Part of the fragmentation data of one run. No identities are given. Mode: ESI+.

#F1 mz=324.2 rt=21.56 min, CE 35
major (over 15%): 268.1
minor (up to 15%): 212.1

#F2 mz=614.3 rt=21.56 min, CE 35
major (over 15%): 355.2 356.1 484.3 485.2 596.3
minor (up to 15%): 179.2 280.3 327.1 459.1 467.2 478.8 497.1 518.1 523.9 539.6 577.6

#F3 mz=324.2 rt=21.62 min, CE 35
major (over 15%): 268.2
minor (up to 15%): 212.1

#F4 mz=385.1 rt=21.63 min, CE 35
major (over 15%): 277.0 294.9 325.1 349.1 367.0
minor (up to 15%): 246.9 259.0 265.0 307.1 319.0 331.0 337.0

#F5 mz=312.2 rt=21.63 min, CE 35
major (over 15%): 132.0 221.8 294.0 303.0
minor (up to 15%): 144.9 162.9 165.0 208.1 209.0 222.5 252.2 268.1 271.0 275.9 276.9 282.1 289.0 295.1 303.7

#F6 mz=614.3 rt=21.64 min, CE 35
major (over 15%): 355.2 356.1 484.1 485.2 596.2
minor (up to 15%): 289.2 298.0 301.6 305.4 410.0 410.9 415.1 422.3 430.0 433.7 446.3 467.2 516.1 521.0 539.2 554.1 597.1

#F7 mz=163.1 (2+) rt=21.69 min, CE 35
major (over 15%): 116.9 126.9 144.9
minor (up to 15%): 84.8 88.8 96.9 98.9 102.9 106.8 108.9 114.9 118.9 121.0 134.9

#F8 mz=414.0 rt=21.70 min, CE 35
major (over 15%): 324.0 395.1 395.9
minor (up to 15%): 293.9 306.0 354.0 384.1

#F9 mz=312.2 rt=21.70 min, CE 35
major (over 15%): 132.0 221.9 294.1 303.0
minor (up to 15%): 130.1 144.8 162.9 207.9 208.9 223.1 265.9 267.1 271.0 289.1 301.4 303.8

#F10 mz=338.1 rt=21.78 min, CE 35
major (over 15%): 130.0 291.8
minor (up to 15%): 132.0 162.8 207.0 209.0 257.0 293.0 293.8 303.3 320.1 321.3 326.3

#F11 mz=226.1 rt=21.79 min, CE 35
major (over 15%): 208.7
minor (up to 15%): 162.9 180.0 210.0

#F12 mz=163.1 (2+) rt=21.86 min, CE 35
major (over 15%): 96.9 116.9 126.8 144.9
minor (up to 15%): 84.8 88.9 98.9 102.9 106.9 114.9 121.0 135.0

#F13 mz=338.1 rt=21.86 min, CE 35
major (over 15%): 129.9 291.9
minor (up to 15%): 162.9 207.2 208.9 234.3 303.4 319.9 321.3

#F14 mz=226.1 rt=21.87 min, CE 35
major (over 15%): 208.8
minor (up to 15%): 162.8 209.9

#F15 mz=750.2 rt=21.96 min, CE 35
major (over 15%): 468.1 513.5 554.3 569.4 619.0 703.4 705.9

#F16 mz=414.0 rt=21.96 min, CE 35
major (over 15%): 294.1 324.0 395.5
minor (up to 15%): 302.1 306.0 310.1 350.3 354.1 378.0 396.2

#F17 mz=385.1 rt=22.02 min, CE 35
major (over 15%): 277.0 295.0 325.0 349.0 367.0
minor (up to 15%): 259.0 264.9 281.1 300.9 307.0 319.0 331.0 337.1 339.2

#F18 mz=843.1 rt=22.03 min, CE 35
major (over 15%): 519.3 784.9 825.0

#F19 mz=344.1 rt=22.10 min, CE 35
major (over 15%): 269.1 326.1
minor (up to 15%): 225.0 298.1 327.2

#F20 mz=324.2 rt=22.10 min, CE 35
major (over 15%): 268.2
minor (up to 15%): 212.0

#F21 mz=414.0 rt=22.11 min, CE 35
major (over 15%): 324.0
minor (up to 15%): 294.1 310.0 354.1 378.1 395.3 396.1

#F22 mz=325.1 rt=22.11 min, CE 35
major (over 15%): 268.1 269.2 270.2 289.8 308.0
minor (up to 15%): 144.9 145.9 162.7 163.9 197.0 213.0 222.1 228.3 233.0 235.5 247.9 253.9 260.0 272.0 280.0 281.1 317.0

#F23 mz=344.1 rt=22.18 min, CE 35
major (over 15%): 269.1 326.1
minor (up to 15%): 225.1 298.1 327.2

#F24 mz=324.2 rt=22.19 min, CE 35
major (over 15%): 268.2
minor (up to 15%): 212.1

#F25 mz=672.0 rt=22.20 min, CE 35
major (over 15%): 479.2 481.3 639.7
minor (up to 15%): 307.1 329.2 387.1 482.4 491.9 523.0 539.8 567.3 574.0 575.3 625.8 633.8 653.5

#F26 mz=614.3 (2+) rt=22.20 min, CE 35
major (over 15%): 305.9 322.8 355.1 356.3 408.3 421.2 425.0 440.2 455.0 485.3 494.0 509.5 523.7 525.5 538.2 549.6 553.6 568.3 591.2 597.2 598.1
minor (up to 15%): 250.0

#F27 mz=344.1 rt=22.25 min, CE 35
major (over 15%): 269.1 326.1
minor (up to 15%): 225.1 298.2 327.2

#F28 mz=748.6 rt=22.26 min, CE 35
major (over 15%): 586.1 618.9 636.9 650.1 683.3 730.1

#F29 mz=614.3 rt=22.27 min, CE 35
major (over 15%): 219.0 307.4 392.4 434.2 455.4 485.3 506.1 516.1 524.3 538.6 551.6 568.7 573.0
minor (up to 15%): 236.9 371.5 406.2 467.1 557.2

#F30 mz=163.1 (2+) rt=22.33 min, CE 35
major (over 15%): 96.9 116.9 126.8 144.9
minor (up to 15%): 84.9 88.8 90.9 102.8 106.9 114.9 120.9 134.9

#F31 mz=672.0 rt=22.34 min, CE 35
major (over 15%): 265.3 307.2 481.3 492.2 574.1 595.6 653.6
minor (up to 15%): 308.3 387.2 388.1 415.8 479.4 482.4 519.3 523.1 538.2 540.0 563.6 598.3 602.0

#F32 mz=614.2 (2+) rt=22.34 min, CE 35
major (over 15%): 290.3 307.6 308.7 336.9 356.1 381.1 433.6 463.1 485.2 513.2 525.5 538.6 539.2 578.0 589.6 597.3 715.0 834.8
minor (up to 15%): 479.6

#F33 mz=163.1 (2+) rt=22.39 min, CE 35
major (over 15%): 96.8 116.9 144.9
minor (up to 15%): 56.9 84.9 88.9 98.9 102.8 107.0 108.9 114.9 120.9 126.9 135.0

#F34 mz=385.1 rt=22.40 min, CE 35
major (over 15%): 276.9 294.9 325.0 349.1 367.0
minor (up to 15%): 247.1 259.0 265.0 289.0 307.1 318.8 330.9 337.0

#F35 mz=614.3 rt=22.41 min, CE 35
major (over 15%): 355.0 410.6 452.3 464.1 516.0 524.3 539.1 565.9 568.0 572.6 578.4 584.8 596.5
minor (up to 15%): 353.4 408.0 433.6 473.5

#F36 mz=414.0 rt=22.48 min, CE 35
major (over 15%): 294.0 324.1 395.8
minor (up to 15%): 353.8

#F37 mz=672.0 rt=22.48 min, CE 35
major (over 15%): 307.3 387.2 481.2 482.2 581.3
minor (up to 15%): 257.4 388.5 455.3 491.8 509.4 519.3 521.8 523.3 555.1 565.9 574.0 625.9 627.5 630.2 635.4

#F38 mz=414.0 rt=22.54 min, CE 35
major (over 15%): 324.1
minor (up to 15%): 294.2 378.0 395.3 396.0

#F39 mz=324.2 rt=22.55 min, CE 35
major (over 15%): 268.1
minor (up to 15%): 212.1

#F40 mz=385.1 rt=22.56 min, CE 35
major (over 15%): 276.9 295.0 325.0 349.1 367.0
minor (up to 15%): 258.9 264.9 289.0 307.0 318.8 330.9 336.9

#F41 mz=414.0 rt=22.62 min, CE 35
major (over 15%): 294.0 324.0
minor (up to 15%): 301.0 306.0 366.1 377.7 395.5 396.1

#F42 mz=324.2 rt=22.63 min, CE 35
major (over 15%): 268.1
minor (up to 15%): 212.0

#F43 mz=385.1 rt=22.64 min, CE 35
major (over 15%): 259.0 277.0 295.0 325.0 349.0 367.0
minor (up to 15%): 265.1 289.0 301.2 307.0 331.0 337.0

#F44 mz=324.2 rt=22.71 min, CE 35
major (over 15%): 268.2
minor (up to 15%): 212.1

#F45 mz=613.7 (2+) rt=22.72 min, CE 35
major (over 15%): 415.4 452.2 455.0 484.3 505.9 516.2 521.9 523.9 562.2 568.0 582.0
minor (up to 15%): 288.9 482.3 485.2 552.1

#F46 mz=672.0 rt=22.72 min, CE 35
major (over 15%): 419.6 481.2 482.2 581.6 622.8 654.5
minor (up to 15%): 304.4 307.1 405.4 464.0 521.5 523.3 554.4 580.1 580.9 611.7 627.7 635.4 653.7

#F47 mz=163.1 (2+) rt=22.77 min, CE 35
major (over 15%): 96.8 116.9 145.0
minor (up to 15%): 84.9 88.8 98.9 102.8 106.9 108.9 114.9 120.9 126.9 134.9

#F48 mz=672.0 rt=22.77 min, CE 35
major (over 15%): 212.9 307.1 329.2 365.0 481.1 500.4 522.9 581.1 610.1 628.7
minor (up to 15%): 420.1 455.1 463.4 480.4 482.4 492.0 509.4 552.0 567.4 595.3 623.7 654.3

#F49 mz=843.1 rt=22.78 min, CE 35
major (over 15%): 778.0 794.6

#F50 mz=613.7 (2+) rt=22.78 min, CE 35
major (over 15%): 221.2 356.5 416.3 434.2 461.8 484.8 515.9 568.1 570.0 596.0 596.6
minor (up to 15%): 294.1 331.9 505.4 555.6 577.5

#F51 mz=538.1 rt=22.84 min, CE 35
major (over 15%): 334.0 409.2
minor (up to 15%): 231.0 283.2 306.1 317.1 520.2 521.2

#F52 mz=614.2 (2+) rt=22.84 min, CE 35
major (over 15%): 293.0 353.4 355.1 356.0 386.3 429.2 434.2 452.1 479.9 494.3 516.2 535.5 539.3 596.4 597.1
minor (up to 15%): 517.4

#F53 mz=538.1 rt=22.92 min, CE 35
major (over 15%): 334.1 409.2
minor (up to 15%): 230.9 283.1 306.0 317.1 520.2 521.3

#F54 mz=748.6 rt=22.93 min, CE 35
major (over 15%): 537.7 573.2 709.4

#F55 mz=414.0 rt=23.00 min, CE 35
major (over 15%): 324.0 395.8
minor (up to 15%): 294.1 301.1 377.9

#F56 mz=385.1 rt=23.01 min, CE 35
major (over 15%): 277.0 294.9 325.1 349.0 367.0
minor (up to 15%): 259.0 265.1 289.1 307.0 331.0 337.0

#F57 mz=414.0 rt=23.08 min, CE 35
major (over 15%): 294.1 324.0 395.9
minor (up to 15%): 301.2 339.8 365.7

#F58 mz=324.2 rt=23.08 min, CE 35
major (over 15%): 268.2
minor (up to 15%): 212.1

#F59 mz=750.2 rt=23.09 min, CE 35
major (over 15%): 599.7 618.9 651.9 731.7

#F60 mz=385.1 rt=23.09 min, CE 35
major (over 15%): 259.0 277.0 294.9 325.0 348.9 367.1
minor (up to 15%): 265.1 276.3 289.1 307.0 319.1 330.9 337.0

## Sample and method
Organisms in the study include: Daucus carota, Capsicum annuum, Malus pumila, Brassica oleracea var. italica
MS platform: LTQ-FT (Thermo Fisher Scientific)
Run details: isolate: KDRI2022_SE62_KP007; organism: Vitis sp.; tissue: flesh of fruit
Project: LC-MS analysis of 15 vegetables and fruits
